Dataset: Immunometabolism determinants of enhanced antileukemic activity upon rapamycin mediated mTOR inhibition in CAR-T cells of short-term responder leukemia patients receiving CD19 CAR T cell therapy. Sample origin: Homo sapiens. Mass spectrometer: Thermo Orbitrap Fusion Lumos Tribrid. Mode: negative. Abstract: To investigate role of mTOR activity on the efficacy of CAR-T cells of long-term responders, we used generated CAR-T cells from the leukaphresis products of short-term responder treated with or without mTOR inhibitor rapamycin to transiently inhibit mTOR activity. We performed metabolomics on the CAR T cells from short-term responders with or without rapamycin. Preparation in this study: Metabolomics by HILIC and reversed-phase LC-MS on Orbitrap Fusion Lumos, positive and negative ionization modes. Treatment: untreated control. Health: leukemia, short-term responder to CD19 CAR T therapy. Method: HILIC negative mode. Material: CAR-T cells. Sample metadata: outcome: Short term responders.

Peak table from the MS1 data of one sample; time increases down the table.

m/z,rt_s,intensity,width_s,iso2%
208.9849,635,2.6e5,3,-
698.0292,635,2.3e5,4,-
94.9806,635,2.2e5,6,-
129.0193,635,9.5e4,9,-
114.0561,635,5.0e4,2,-
73.0295,636,4.9e5,2,-
85.0043,636,1.8e5,2,-
128.0353,636,1.6e5,3,-
526.9888,636,7.3e4,4,-
121.0296,637,1.3e5,11,-
390.0010,637,4.9e4,5,-
173.0567,638,2.1e5,6,-
88.0040,638,9.4e4,8,-
147.9466,638,7.3e4,8,-
320.9974,638,7.3e4,6,-
440.9982,638,5.7e4,5,-
334.0136,638,4.6e4,6,-
675.0249,638,4.5e4,5,-
369.9973,638,4.3e4,6,-
233.0779,638,3.6e5,5,-
194.9887,638,2.8e5,8,-
191.0675,638,9.5e4,6,-
165.0408,638,9.1e4,7,-
228.0488,638,7.8e4,4,-
352.2130,638,7.1e4,7,-
114.9206,638,6.4e4,6,-
180.0377,638,4.6e4,5,-
375.1788,638,4.1e4,6,-
143.9912,639,4.0e5,8,-
115.0401,639,1.7e5,6,-
239.0597,639,1.2e5,8,-
170.0072,639,9.4e4,7,-
264.9916,639,8.8e4,8,-
235.1214,639,8.3e4,7,-
99.0452,639,5.2e4,5,-
109.0408,639,5.0e4,8,-
73.0295,639,5.1e5,10,-
75.0088,639,2.7e5,12,-
146.0457,639,2.0e5,4,-
101.0245,639,1.7e5,10,-
201.0200,639,1.6e5,7,-
303.0339,639,1.3e5,5,-
120.0166,639,1.1e5,8,-
76.9700,639,6.8e4,8,-
198.0384,639,6.2e4,5,-
137.0361,639,5.1e4,5,-
313.0784,639,4.6e4,6,-
102.0197,639,4.1e4,8,-
196.9943,640,4.9e5,9,-
87.0088,640,4.6e5,6,-
323.0445,640,3.4e5,2,-
94.9806,640,2.7e5,4,-
280.9974,640,2.1e5,4,-
222.0302,640,2.0e5,4,-
110.0248,640,1.7e5,6,-
120.0383,640,1.2e5,8,-
98.0248,640,9.3e4,9,-
281.0517,640,5.0e4,4,-
154.0984,640,4.8e4,4,-
83.0251,640,4.5e4,22,-
471.0384,641,3.7e5,8,-
116.0354,641,2.0e5,5,-
103.0401,641,6.1e4,17,-
196.0227,641,5.9e4,2,-
267.0658,641,5.9e4,9,-
719.0584,641,5.8e4,5,-
149.9450,641,4.4e4,6,-
555.0515,641,1.5e5,5,-
637.0551,641,9.0e4,5,-
159.0663,641,7.6e4,7,-
302.0995,641,7.4e4,2,-
266.0700,641,6.9e4,2,-
293.0169,641,5.5e4,5,-
130.0395,641,5.5e4,5,-
308.0988,641,4.7e4,4,-
143.0261,642,3.6e5,5,-
557.0608,642,8.7e4,4,-
211.0137,642,6.3e4,5,-
641.0745,642,5.6e4,4,-
206.0219,642,5.2e5,4,-
294.0510,642,3.1e5,4,-
119.0322,642,2.4e5,4,-
453.0761,642,2.4e5,4,-
475.0579,642,2.4e5,4,-
460.0670,642,1.6e5,4,-
264.0718,642,1.4e5,2,-
261.0529,642,1.4e5,2,-
290.0038,642,1.3e5,2,-
76.0483,642,1.2e5,4,-
458.0574,642,9.5e4,5,-
409.1120,642,9.5e4,3,-
257.0193,642,7.3e4,2,-
619.0922,642,6.5e4,3,-
416.1029,642,6.1e4,3,-
626.0832,642,5.9e4,2,-
202.0415,642,5.8e4,4,-
118.0228,642,5.3e4,3,-
639.0645,642,5.1e4,5,-
648.0647,642,4.6e4,3,-
221.0044,642,4.3e4,5,-
391.0452,643,3.5e5,5,-
473.0481,643,2.1e5,5,-
376.0540,643,1.6e5,4,-
542.0704,643,4.9e4,4,-
431.0937,643,4.6e4,2,-
316.0327,643,4.2e4,4,-
102.0277,644,5.5e5,2,-
279.0598,644,3.8e5,4,-
292.0415,644,1.6e5,7,-
540.0604,644,7.1e4,5,-
302.0007,644,6.8e4,4,-
344.0474,644,4.6e4,4,-
114.9202,644,4.4e4,5,-
374.0447,644,1.2e5,7,-
456.0478,644,9.3e4,7,-
266.0701,644,8.4e4,2,-
390.0389,644,8.0e4,7,-
185.9939,644,4.7e4,3,-
538.0506,644,4.2e4,7,-
115.0401,645,1.6e5,3,-
114.9363,645,5.1e4,8,-
112.9225,645,1.4e5,4,-
159.0298,645,5.5e4,5,-
87.0088,646,4.2e5,4,-
156.9909,646,1.8e5,22,-
321.0738,646,1.3e5,4,-
191.0674,646,7.8e4,5,-
99.0088,646,5.8e4,18,-
235.1214,646,4.6e4,5,-
276.9917,646,4.2e4,6,-
323.0443,647,1.8e5,5,-
116.9725,647,1.6e5,8,-
715.0394,647,9.9e4,5,-
201.0200,647,5.7e4,5,-
303.0339,647,4.8e4,5,-
280.9787,647,4.4e4,5,35
551.0326,647,4.9e5,5,-
291.0075,647,3.6e5,6,-
141.0107,647,3.5e5,14,-
85.0044,647,3.4e5,24,-
633.0360,647,2.4e5,5,-
194.9887,647,2.2e5,6,-
280.9974,647,1.3e5,5,-
222.0303,647,1.2e5,5,-
197.9938,647,6.2e4,5,-
362.9819,647,5.7e4,5,-
76.9700,647,5.4e4,7,-
198.9908,647,5.3e4,6,-
278.9975,647,4.8e4,5,-
95.0251,647,4.3e4,8,-
352.2129,647,4.2e4,5,-
143.9912,648,5.0e5,5,-
87.0088,648,4.6e5,3,-
156.9123,648,4.3e5,14,-
373.0105,648,2.5e5,5,-
254.9610,648,1.5e5,5,-
455.0138,648,1.4e5,5,-
256.9610,648,1.3e5,5,-
96.9763,648,1.1e5,6,-
537.0170,648,1.1e5,5,-
619.0203,648,5.8e4,5,-
314.9280,648,5.5e4,4,-
440.9491,648,5.3e4,4,-
358.9461,648,5.1e4,5,-
299.0063,648,5.0e4,7,-
134.0474,648,4.3e4,6,-
154.9474,648,1.3e5,6,-
129.0194,648,9.1e4,6,-
129.9758,648,7.4e4,5,-
120.0166,648,6.8e4,6,-
173.9574,648,6.8e4,6,-
118.9696,648,5.9e4,7,-
114.9363,648,4.8e4,6,-
154.9961,648,4.7e4,5,-
146.9659,649,4.0e5,6,-
75.0088,649,2.6e5,6,-
232.9247,649,2.4e5,6,-
232.9789,649,9.1e4,6,-
174.9545,649,5.9e4,6,-
348.0848,649,5.2e4,5,-
222.0554,649,4.1e5,3,-
419.0621,649,3.5e5,6,-
501.0654,649,2.1e5,2,-
583.0686,649,1.2e5,2,-
267.0656,649,9.4e4,8,-
264.0659,649,7.1e4,4,-
665.0720,649,6.2e4,2,-
157.9708,649,5.4e4,5,-
114.9203,649,4.6e4,11,-
73.0295,650,5.4e5,4,-
123.9021,650,1.5e5,21,-
421.0714,650,1.3e5,5,-
503.0744,650,8.7e4,4,-
615.1049,650,6.5e4,5,-
585.0783,650,4.9e4,2,-
203.0475,651,3.9e5,4,-
143.0263,651,9.8e4,4,-
309.0420,651,8.8e4,3,-
287.0601,651,8.3e4,4,-
125.8999,651,5.9e4,16,-
339.0683,651,5.3e5,4,-
206.0220,651,5.2e5,4,-
290.0037,651,2.6e5,3,-
513.1285,651,2.6e5,3,-
535.1105,651,2.2e5,4,-
739.1975,651,1.1e5,3,-
294.1002,651,1.0e5,3,-
257.0192,651,8.3e4,3,-
761.1795,651,7.0e4,4,-
175.0570,651,6.1e4,5,-
505.0841,651,6.1e4,3,-
371.0988,651,5.6e4,4,-
264.0720,651,5.2e4,2,-
731.1527,651,5.1e4,3,-
316.0822,651,4.8e4,3,-
402.0333,651,4.7e4,4,-
233.0738,652,5.0e5,5,-
543.1550,652,4.9e5,4,-
565.1370,652,4.3e5,4,-
368.0913,652,3.0e5,4,-
172.0494,652,2.8e5,5,-
236.0484,652,2.8e5,5,-
346.1094,652,2.2e5,4,-
324.1274,652,1.7e5,3,-
287.0456,652,1.7e5,4,-
105.0743,652,1.4e5,4,-
261.0529,652,1.2e5,3,-
87.0637,652,1.1e5,4,-
291.0793,652,9.7e4,3,-
250.9959,652,8.6e4,4,-
133.0602,652,7.6e4,4,-
709.1708,652,7.2e4,3,-
149.0642,652,6.8e4,4,-
258.0302,652,5.8e4,5,-
542.1516,652,5.8e4,4,-
564.1336,652,5.7e4,4,-
189.0266,652,5.5e4,4,-
385.0686,652,5.2e4,4,-
231.0114,652,5.1e4,5,-
229.0482,652,5.0e4,2,-
313.0612,652,4.3e4,3,-
241.0401,652,4.2e4,5,-
102.0277,652,5.8e5,2,-
451.0980,652,2.1e5,5,-
254.0524,652,8.7e4,5,-
209.0293,652,7.8e4,5,-
647.1406,652,6.2e4,4,-
201.9968,652,4.5e4,3,-
533.1010,653,1.3e5,5,-
194.9058,653,8.0e4,5,-
256.0593,653,5.4e4,5,-
172.9579,654,3.5e5,2,-
116.9286,654,1.9e5,7,-
96.9763,654,1.5e5,7,-
208.9346,654,1.2e5,2,-
264.0659,654,1.2e5,2,-
98.9720,654,1.1e5,7,-
196.9943,654,1.0e5,2,-
156.9975,654,9.6e4,12,-
119.0171,654,5.5e5,4,-
433.1333,654,4.8e5,2,-
295.0501,654,3.1e5,2,-
483.1007,654,2.8e5,3,-
75.0088,654,2.7e5,7,-
381.1251,654,2.4e5,3,-
232.9249,654,1.6e5,2,-
671.2329,654,6.9e4,3,-
256.2364,654,5.7e4,20,-
411.0568,655,5.5e5,2,-
661.1791,655,1.5e5,2,-
402.1008,655,8.4e4,2,-
373.0667,655,7.5e4,2,-
309.1706,655,4.2e4,3,-
377.1000,655,7.8e4,8,-
243.0094,655,6.5e4,12,-
320.0978,656,5.7e5,9,-
99.0088,656,1.4e5,7,-
290.0033,656,1.2e5,4,-
320.0299,657,4.3e5,5,-
115.0401,657,1.9e5,20,-
102.0277,657,1.9e5,4,-
237.5928,657,1.1e5,5,-
193.0655,657,8.4e4,6,-
305.0787,657,7.4e4,9,-
201.0775,657,5.6e4,6,-
203.0918,657,5.4e4,7,-
81.9530,657,4.8e4,6,-
79.9553,657,3.0e5,5,-
233.2181,657,1.8e5,5,-
236.5882,657,1.7e5,6,-
136.0070,657,1.5e5,5,-
235.0226,657,1.3e5,7,-
240.0829,657,1.2e5,4,-
233.1548,657,1.2e5,51,-
713.2891,657,8.4e4,4,-
99.0452,657,6.6e4,7,-
114.9362,657,5.7e4,7,-
115.0037,657,5.0e4,11,-
241.0603,658,1.8e5,5,-
284.2676,658,9.9e4,90,-
101.0609,658,8.9e4,12,-
103.0037,658,7.0e4,6,-
236.1061,658,6.9e4,12,-
93.9708,658,4.1e4,5,-
171.0663,658,3.7e5,6,-
466.0718,658,3.3e5,6,-
735.2719,658,2.8e5,6,-
267.0654,658,2.2e5,10,-
421.0877,658,1.2e5,5,-
106.9806,658,1.1e5,4,-
93.9726,658,1.0e5,6,-
207.0806,658,9.8e4,5,-
160.9076,658,7.6e4,87,-
133.0143,658,7.5e4,5,-
114.9207,658,5.6e4,8,-
111.0088,658,4.8e4,5,-
406.0507,659,2.8e5,6,-
131.0350,659,2.3e5,7,-
333.0791,659,1.5e5,5,-
513.1462,659,9.2e4,6,-
165.0195,659,5.4e4,6,-
449.1747,660,3.7e5,6,-
72.9931,660,2.1e5,11,-
127.0765,660,8.8e4,6,-
131.0714,660,6.9e4,90,-
579.1754,660,3.5e5,4,-
321.0901,660,2.1e5,10,-
757.2531,660,2.0e5,7,-
285.9997,660,1.8e5,8,-
112.9226,660,1.6e5,14,-
141.0116,660,1.4e5,5,-
335.0753,660,1.3e5,2,-
132.8679,660,1.3e5,13,-
245.9836,660,1.1e5,8,-
287.0518,660,1.1e5,4,-
471.1569,660,1.0e5,4,-
165.9816,660,7.6e4,7,-
213.0717,660,7.0e4,4,-
125.9000,660,6.8e4,63,-
433.1333,660,4.8e4,4,-
173.0818,660,4.4e4,4,-
94.9807,661,2.0e5,5,-
158.9391,661,1.8e5,17,-
96.9763,661,1.7e5,2,-
235.0765,661,1.6e5,10,-
661.1794,661,1.6e5,4,-
489.0343,661,1.3e5,2,-
221.1547,661,7.1e4,84,-
373.0665,661,7.0e4,4,-
295.0501,661,4.7e5,3,-
453.1041,661,1.9e5,2,-
297.0471,661,1.6e5,4,-
294.1793,661,6.1e4,83,-
259.0731,661,5.6e4,4,-
281.0443,661,4.5e4,5,-
510.1672,661,4.3e4,4,-
483.1008,662,4.0e5,6,-
333.0741,662,1.4e5,2,-
273.9786,662,9.4e4,4,-
743.1825,662,4.5e4,3,-
179.0382,662,4.9e5,38,-
87.0088,662,2.9e5,7,-
141.0234,662,2.1e5,14,-
565.1043,662,2.0e5,4,-
123.9020,662,1.7e5,3,-
255.0557,662,7.5e4,10,-
647.1081,662,6.6e4,5,-
293.0790,662,6.3e4,4,-
124.0074,662,5.1e4,11,-
120.0166,662,4.6e4,27,-
221.0307,663,2.2e5,8,-
332.0899,663,1.2e5,5,-
239.0596,663,7.2e4,64,-
141.0272,663,6.3e4,10,-
114.9363,663,4.8e4,32,-
194.9887,664,1.0e5,26,-
147.9465,664,5.4e4,12,-
116.9286,665,2.3e5,8,-
98.9720,665,2.1e5,5,-
551.0328,665,9.9e4,14,-
223.0277,665,7.2e4,45,-
388.0297,665,6.7e4,16,-
455.0139,665,6.2e4,14,-
264.9917,665,4.7e4,20,-
85.0044,665,5.6e5,16,-
96.9763,665,3.2e5,6,-
143.9913,665,2.3e5,15,-
291.0075,665,1.9e5,20,-
93.0095,665,1.1e5,5,-
209.0043,665,8.4e4,27,-
387.0262,667,5.8e5,19,-
469.0294,667,2.3e5,15,-
373.0106,667,1.1e5,19,-
113.9890,667,7.5e4,84,-
114.9206,667,4.2e4,8,-
206.0604,669,2.6e5,4,5
288.0636,669,6.5e4,3,-
96.9763,669,3.6e5,3,-
98.9720,669,2.9e5,4,-
141.0195,669,2.0e5,11,-
